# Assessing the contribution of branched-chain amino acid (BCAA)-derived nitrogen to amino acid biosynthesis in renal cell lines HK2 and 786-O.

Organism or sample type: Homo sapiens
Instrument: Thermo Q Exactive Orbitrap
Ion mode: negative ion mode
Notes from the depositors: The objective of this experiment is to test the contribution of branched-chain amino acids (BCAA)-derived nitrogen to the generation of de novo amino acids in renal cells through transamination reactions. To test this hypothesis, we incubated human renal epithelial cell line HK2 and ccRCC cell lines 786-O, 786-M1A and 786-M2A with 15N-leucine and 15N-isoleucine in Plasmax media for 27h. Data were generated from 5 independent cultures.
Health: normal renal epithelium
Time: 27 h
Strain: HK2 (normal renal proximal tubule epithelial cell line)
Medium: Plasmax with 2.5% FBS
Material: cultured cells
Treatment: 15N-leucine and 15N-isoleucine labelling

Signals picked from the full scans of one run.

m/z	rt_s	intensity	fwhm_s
105.936	6	4.5e5	7
90.971	11	3.4e5	11
138.019	13	6.6e5	6
107.934	13	2.7e5	16
154.942	17	7.8e4	33
94.993	18	6.1e4	13
102.056	19	1.9e5	14
125.900	19	1.7e5	16
90.971	21	3.1e5	9
121.029	22	6.1e5	9
144.975	22	3.2e5	6
138.019	25	6.4e5	16
76.970	25	1.5e5	12
105.936	26	7.3e5	40
94.993	30	5.3e4	16
125.900	31	1.9e5	19
258.781	31	5.4e4	75
146.965	36	8.0e5	5
76.970	36	1.6e5	16
138.019	40	6.3e5	16
144.975	43	3.1e5	7
121.029	47	6.3e5	21
98.024	47	1.9e5	54
146.965	49	8.0e5	12
144.975	52	3.3e5	9
76.970	52	1.6e5	31
205.832	53	2.1e5	75
125.900	56	2.0e5	17
144.975	57	3.3e5	7
90.971	57	2.9e5	19
94.993	58	5.8e4	32
105.936	60	6.7e5	18
123.902	60	5.8e5	64
233.923	60	8.2e4	74
214.832	61	2.5e5	76
222.764	61	8.8e4	73
310.901	61	7.4e4	73
196.866	62	3.0e5	109
138.019	63	6.6e5	8
144.975	63	3.6e5	8
146.965	65	7.7e5	19
129.092	67	4.3e5	7
105.936	69	7.6e5	6
138.019	69	6.3e5	14
107.934	69	3.4e5	39
95.980	69	2.5e5	21
203.834	69	2.4e5	75
125.900	69	2.3e5	13
160.849	69	7.7e4	77
249.781	69	7.5e4	75
232.924	70	5.8e5	78
234.921	70	5.5e4	71
144.975	71	3.2e5	5
114.901	72	5.5e4	78
207.829	74	9.1e4	75
212.834	75	2.2e5	79
198.864	75	6.6e4	102
123.902	79	7.1e5	14
129.092	79	4.2e5	10
273.126	79	1.5e5	7
80.917	79	1.4e5	5
216.830	80	9.8e4	98
745.501	81	5.0e5	9
465.303	81	1.0e5	6
719.486	81	9.2e4	8
501.313	81	7.4e4	8
411.089	81	5.8e4	8
743.485	81	5.3e4	8
421.226	83	9.0e5	8
535.282	83	6.7e5	8
732.480	83	2.8e5	8
353.199	83	1.5e5	9
489.276	83	1.2e5	8
299.131	83	9.9e4	8
279.161	83	5.8e4	13
381.231	83	5.8e4	8
441.251	83	5.7e4	8
311.168	84	5.7e5	9
325.183	84	4.9e5	8
433.139	84	2.7e5	9
297.152	84	2.3e5	9
339.199	84	2.3e5	9
388.252	84	1.7e5	9
354.246	84	1.4e5	10
309.279	84	1.2e5	10
397.225	84	1.0e5	9
434.236	84	9.4e4	9
365.341	84	7.3e4	6
450.138	84	6.9e4	12
655.420	85	8.4e5	8
740.522	85	4.3e5	12
223.027	85	3.4e5	16
688.491	85	3.1e5	13
738.506	85	2.7e5	10
509.287	85	2.2e5	9
698.512	85	2.0e5	12
291.199	85	1.4e5	10
687.410	85	1.4e5	9
736.490	85	1.3e5	10
166.040	85	1.2e5	21
